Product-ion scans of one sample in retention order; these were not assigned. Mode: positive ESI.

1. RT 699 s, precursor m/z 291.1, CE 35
m=114.1 i=7
m=129.1 i=100
m=135.1 i=14
m=136.1 i=9
m=175.2 i=8
m=177.1 i=7
m=178.6 i=6
m=185.1 i=33
m=189.2 i=14
m=205.0 i=22
m=207.2 i=10
m=216.2 i=6
m=217.3 i=6
m=227.2 i=10
m=228.2 i=8
m=231.2 i=9
m=233.2 i=11
m=234.2 i=7
m=235.3 i=10
m=241.4 i=11
m=245.1 i=23
m=246.3 i=9
m=247.2 i=8
m=248.3 i=11
m=249.5 i=11
m=255.4 i=11
m=261.2 i=9
m=262.3 i=11
m=263.3 i=9
m=272.5 i=23
m=273.2 i=86
m=274.3 i=33
m=275.2 i=8
m=276.2 i=12
m=277.2 i=8
m=281.9 i=16

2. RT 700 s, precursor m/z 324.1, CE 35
m=160.1 i=6
m=177.1 i=3
m=178.0 i=11
m=193.1 i=4
m=195.0 i=100
m=196.1 i=4
m=235.1 i=5
m=279.2 i=1
m=305.3 i=2
m=306.2 i=7
m=307.1 i=1

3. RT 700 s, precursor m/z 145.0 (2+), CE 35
m=69.0 i=3
m=71.0 i=1
m=85.0 i=14
m=89.0 i=1
m=97.0 i=17
m=99.0 i=29
m=100.3 i=2
m=101.0 i=6
m=102.0 i=5
m=103.1 i=2
m=104.0 i=2
m=109.1 i=6
m=110.1 i=1
m=112.5 i=6
m=115.1 i=4
m=117.1 i=3
m=120.5 i=1
m=121.5 i=8
m=122.2 i=2
m=124.0 i=75
m=127.0 i=100
m=128.0 i=3
m=130.3 i=5
m=133.0 i=81
m=135.6 i=6
m=141.8 i=13
m=144.8 i=1
m=153.2 i=11
m=154.1 i=1

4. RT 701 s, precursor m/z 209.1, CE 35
m=109.2 i=2
m=121.1 i=2
m=123.1 i=2
m=125.1 i=1
m=127.0 i=1
m=137.1 i=1
m=139.0 i=2
m=141.0 i=1
m=145.1 i=9
m=147.2 i=1
m=149.1 i=2
m=150.1 i=3
m=151.1 i=7
m=153.0 i=4
m=162.9 i=100
m=164.1 i=2
m=165.0 i=5
m=166.2 i=2
m=167.2 i=9
m=168.1 i=4
m=173.1 i=2
m=177.1 i=2
m=180.5 i=1
m=181.3 i=6
m=185.9 i=3
m=187.2 i=1
m=188.4 i=7
m=190.5 i=2
m=191.1 i=33
m=192.1 i=9
m=193.0 i=31
m=194.1 i=2
m=195.0 i=3
m=197.1 i=1
m=200.1 i=2
m=209.1 i=3

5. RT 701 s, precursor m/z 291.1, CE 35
m=115.2 i=9
m=118.0 i=7
m=129.1 i=80
m=135.2 i=21
m=136.2 i=12
m=156.5 i=5
m=161.1 i=6
m=185.1 i=24
m=189.1 i=15
m=201.0 i=10
m=205.2 i=17
m=207.2 i=6
m=216.2 i=10
m=219.1 i=6
m=231.1 i=10
m=232.2 i=6
m=241.4 i=8
m=245.1 i=25
m=246.2 i=5
m=247.3 i=10
m=248.3 i=9
m=249.2 i=13
m=250.1 i=9
m=255.1 i=9
m=258.7 i=9
m=261.2 i=9
m=263.2 i=14
m=269.9 i=7
m=273.1 i=100
m=274.3 i=41
m=275.2 i=19
m=276.4 i=12
m=277.4 i=11
m=281.5 i=6
m=282.5 i=5
m=291.0 i=14

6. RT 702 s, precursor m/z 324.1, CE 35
m=160.1 i=6
m=177.2 i=3
m=178.2 i=11
m=193.1 i=3
m=195.0 i=100
m=196.1 i=5
m=235.1 i=4
m=277.1 i=1
m=278.2 i=1
m=279.1 i=3
m=305.2 i=2
m=306.1 i=7
m=307.1 i=2

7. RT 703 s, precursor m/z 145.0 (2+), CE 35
m=69.0 i=2
m=71.0 i=2
m=85.0 i=13
m=85.9 i=1
m=89.1 i=1
m=97.0 i=15
m=98.9 i=27
m=100.7 i=8
m=101.9 i=5
m=103.2 i=3
m=104.1 i=3
m=109.1 i=6
m=110.2 i=1
m=112.6 i=5
m=115.0 i=4
m=117.1 i=5
m=120.7 i=2
m=121.5 i=9
m=124.0 i=70
m=124.6 i=5
m=127.0 i=100
m=128.1 i=3
m=129.5 i=2
m=130.5 i=6
m=133.0 i=85
m=135.4 i=5
m=136.1 i=1
m=141.8 i=13
m=142.5 i=1
m=153.3 i=12
m=154.0 i=2

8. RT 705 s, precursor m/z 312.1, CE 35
m=114.1 i=1
m=133.0 i=8
m=145.0 i=2
m=163.0 i=7
m=258.9 i=5
m=267.5 i=1
m=268.3 i=1
m=271.1 i=1
m=283.5 i=1
m=284.3 i=2
m=293.4 i=2
m=294.4 i=16
m=295.0 i=100

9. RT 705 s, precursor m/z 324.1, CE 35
m=160.0 i=6
m=177.0 i=2
m=178.0 i=12
m=195.1 i=100
m=217.1 i=1
m=235.2 i=5
m=279.2 i=1
m=288.2 i=1
m=305.4 i=1
m=306.2 i=9
m=307.4 i=1
m=315.1 i=1

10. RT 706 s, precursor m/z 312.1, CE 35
m=133.0 i=7
m=145.0 i=2
m=163.1 i=4
m=258.9 i=5
m=284.2 i=2
m=293.5 i=2
m=294.9 i=100

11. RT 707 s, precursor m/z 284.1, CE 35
m=119.0 i=6
m=135.1 i=3
m=149.4 i=1
m=150.1 i=20
m=152.0 i=2
m=165.1 i=100
m=183.1 i=6
m=249.1 i=2
m=266.2 i=8

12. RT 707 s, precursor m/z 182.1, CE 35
m=136.1 i=27
m=141.1 i=2
m=159.0 i=1
m=165.0 i=100

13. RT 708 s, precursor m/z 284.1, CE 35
m=119.1 i=6
m=135.2 i=3
m=147.1 i=1
m=150.0 i=22
m=152.2 i=2
m=165.1 i=100
m=183.2 i=6
m=248.9 i=2
m=266.2 i=9

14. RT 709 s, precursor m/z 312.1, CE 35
m=133.1 i=9
m=145.1 i=2
m=163.0 i=6
m=258.9 i=5
m=284.2 i=1
m=294.9 i=100

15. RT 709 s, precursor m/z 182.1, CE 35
m=136.1 i=26
m=140.9 i=2
m=158.9 i=1
m=165.0 i=100

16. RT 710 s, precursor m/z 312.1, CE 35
m=133.1 i=10
m=145.2 i=2
m=163.0 i=7
m=259.1 i=4
m=284.2 i=1
m=294.2 i=17
m=294.9 i=100

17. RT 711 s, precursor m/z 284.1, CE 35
m=119.1 i=6
m=120.0 i=1
m=135.0 i=4
m=147.1 i=1
m=150.0 i=24
m=152.1 i=3
m=165.0 i=100
m=183.1 i=6
m=248.5 i=2
m=249.1 i=3
m=266.1 i=11

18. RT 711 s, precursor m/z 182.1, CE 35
m=136.0 i=25
m=141.1 i=2
m=165.1 i=100

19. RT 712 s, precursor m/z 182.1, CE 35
m=136.1 i=26
m=141.0 i=2
m=159.1 i=1
m=165.1 i=100

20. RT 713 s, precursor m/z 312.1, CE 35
m=133.1 i=7
m=145.1 i=1
m=163.1 i=6
m=259.0 i=4
m=284.1 i=2
m=294.8 i=100

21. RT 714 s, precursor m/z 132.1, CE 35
m=86.0 i=100
m=87.0 i=8

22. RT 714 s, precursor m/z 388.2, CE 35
m=127.1 i=2
m=136.1 i=4
m=137.2 i=1
m=145.1 i=13
m=163.0 i=27
m=208.9 i=100
m=252.1 i=4
m=253.2 i=1
m=289.2 i=1
m=325.0 i=52
m=329.1 i=1
m=342.3 i=1
m=344.3 i=1
m=369.1 i=2
m=370.7 i=29

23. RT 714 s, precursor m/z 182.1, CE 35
m=136.1 i=26
m=141.1 i=2
m=159.0 i=1
m=165.0 i=100

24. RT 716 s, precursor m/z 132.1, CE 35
m=86.0 i=100
m=87.0 i=8

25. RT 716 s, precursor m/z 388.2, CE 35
m=127.1 i=3
m=136.0 i=4
m=145.1 i=14
m=162.4 i=3
m=163.1 i=27
m=208.9 i=100
m=252.2 i=4
m=289.1 i=2
m=325.0 i=52
m=344.3 i=1
m=369.7 i=5
m=370.7 i=29

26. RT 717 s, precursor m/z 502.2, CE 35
m=145.3 i=12
m=148.2 i=18
m=163.1 i=40
m=209.0 i=50
m=224.2 i=9
m=225.2 i=9
m=258.6 i=9
m=288.9 i=18
m=294.3 i=47
m=309.3 i=11
m=324.5 i=18
m=325.3 i=28
m=329.3 i=12
m=339.3 i=18
m=340.3 i=43
m=352.7 i=11
m=354.4 i=10
m=363.6 i=20
m=370.6 i=64
m=371.3 i=65
m=372.4 i=11
m=373.5 i=13
m=384.3 i=35
m=387.8 i=24
m=439.2 i=41
m=442.2 i=15
m=456.1 i=68
m=457.9 i=46
m=461.7 i=17
m=466.2 i=16
m=471.5 i=8
m=474.1 i=11
m=483.3 i=26
m=484.2 i=100
m=485.5 i=14
m=492.5 i=18

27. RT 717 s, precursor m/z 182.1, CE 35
m=136.0 i=25
m=140.9 i=2
m=158.9 i=1
m=165.0 i=100

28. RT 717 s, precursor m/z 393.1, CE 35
m=149.0 i=100
m=150.0 i=66
m=151.0 i=7
m=167.0 i=29
m=168.1 i=13
m=185.1 i=8
m=195.3 i=4
m=230.2 i=6
m=231.2 i=47
m=245.2 i=10
m=247.2 i=55
m=260.4 i=12
m=261.3 i=17
m=262.2 i=6
m=263.1 i=3
m=264.9 i=4
m=275.1 i=11
m=278.4 i=5
m=279.1 i=17
m=280.1 i=40
m=281.2 i=12
m=289.2 i=3
m=295.3 i=4
m=297.3 i=3
m=305.2 i=42
m=309.2 i=3
m=317.2 i=6
m=319.2 i=4
m=333.1 i=3
m=335.7 i=4
m=347.1 i=59
m=363.4 i=10
m=374.4 i=10
m=375.3 i=25
m=376.2 i=4
m=384.0 i=8

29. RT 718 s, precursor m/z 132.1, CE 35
m=86.0 i=100
m=87.0 i=5

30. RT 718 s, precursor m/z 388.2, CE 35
m=121.1 i=2
m=127.0 i=2
m=136.1 i=1
m=138.1 i=4
m=145.0 i=15
m=163.0 i=25
m=209.0 i=100
m=252.0 i=3
m=253.1 i=1
m=270.2 i=1
m=325.0 i=52
m=329.2 i=2
m=342.2 i=2
m=344.3 i=4
m=359.9 i=1
m=369.3 i=2
m=370.6 i=34
m=379.4 i=2

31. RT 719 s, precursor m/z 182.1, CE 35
m=136.1 i=26
m=141.0 i=3
m=159.0 i=2
m=164.1 i=3
m=165.1 i=100

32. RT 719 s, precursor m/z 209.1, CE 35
m=85.0 i=1
m=112.3 i=1
m=113.1 i=1
m=121.1 i=1
m=124.0 i=2
m=125.1 i=2
m=127.1 i=2
m=133.2 i=2
m=135.0 i=2
m=139.1 i=2
m=140.6 i=1
m=145.1 i=11
m=149.1 i=3
m=150.2 i=4
m=151.2 i=8
m=153.1 i=6
m=161.5 i=2
m=163.0 i=100
m=164.3 i=1
m=165.1 i=2
m=166.2 i=3
m=167.1 i=9
m=168.0 i=9
m=173.3 i=3
m=181.1 i=10
m=185.9 i=2
m=188.0 i=8
m=188.7 i=2
m=191.0 i=52
m=192.1 i=10
m=193.2 i=28
m=194.3 i=2
m=196.8 i=6
m=197.5 i=3
m=200.1 i=9
m=208.9 i=7

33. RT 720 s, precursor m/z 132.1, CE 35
m=86.0 i=100
m=87.0 i=8

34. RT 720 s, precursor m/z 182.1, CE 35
m=136.1 i=25
m=141.1 i=3
m=159.0 i=2
m=165.0 i=100

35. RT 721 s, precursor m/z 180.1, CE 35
m=83.1 i=7
m=86.0 i=10
m=88.0 i=7
m=89.9 i=7
m=107.1 i=5
m=108.2 i=17
m=112.0 i=3
m=113.2 i=4
m=120.1 i=6
m=121.1 i=10
m=122.1 i=3
m=133.3 i=4
m=134.0 i=38
m=135.1 i=8
m=136.1 i=39
m=137.2 i=26
m=138.1 i=25
m=139.0 i=35
m=140.9 i=3
m=141.7 i=4
m=147.2 i=6
m=148.0 i=8
m=150.5 i=4
m=151.2 i=3
m=152.2 i=38
m=157.2 i=42
m=158.1 i=5
m=159.0 i=27
m=159.7 i=16
m=162.1 i=100
m=163.1 i=72
m=166.1 i=5
m=168.2 i=43
m=171.0 i=23
m=175.2 i=46
m=180.0 i=15

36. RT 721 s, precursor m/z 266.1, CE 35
m=122.2 i=1
m=123.1 i=7
m=144.1 i=100
m=149.2 i=2
m=150.1 i=1
m=196.0 i=1
m=210.2 i=2
m=220.1 i=2
m=224.1 i=3
m=230.2 i=2
m=237.4 i=2
m=238.3 i=2
m=247.4 i=2
m=248.1 i=5
m=249.2 i=1
m=251.2 i=2

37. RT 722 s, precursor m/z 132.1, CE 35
m=86.1 i=100
m=87.0 i=7

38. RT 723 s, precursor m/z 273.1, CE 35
m=111.2 i=5
m=129.1 i=5
m=155.3 i=5
m=157.1 i=13
m=170.1 i=5
m=173.0 i=6
m=174.2 i=7
m=175.2 i=8
m=185.0 i=14
m=187.1 i=9
m=194.4 i=5
m=195.2 i=17
m=201.1 i=17
m=213.1 i=55
m=214.2 i=24
m=215.2 i=12
m=227.0 i=27
m=228.2 i=6
m=229.0 i=25
m=230.0 i=7
m=231.1 i=13
m=232.0 i=27
m=239.2 i=5
m=241.1 i=8
m=243.0 i=12
m=244.4 i=6
m=245.3 i=14
m=249.9 i=10
m=255.0 i=100
m=256.3 i=38
m=257.2 i=6
m=258.3 i=8
m=259.2 i=8
m=264.0 i=17
m=266.9 i=6
m=273.1 i=7

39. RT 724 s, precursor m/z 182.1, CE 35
m=136.1 i=26
m=140.9 i=4
m=158.9 i=2
m=164.3 i=6
m=165.1 i=100

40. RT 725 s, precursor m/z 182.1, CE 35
m=136.1 i=27
m=141.0 i=5
m=158.9 i=3
m=164.3 i=6
m=165.1 i=100

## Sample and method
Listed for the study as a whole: Medicago truncatula, blank sample
Mass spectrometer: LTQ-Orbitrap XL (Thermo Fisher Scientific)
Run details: treatment: 34S-labeled; tissue: shoot; organism: Medicago truncatula
Title: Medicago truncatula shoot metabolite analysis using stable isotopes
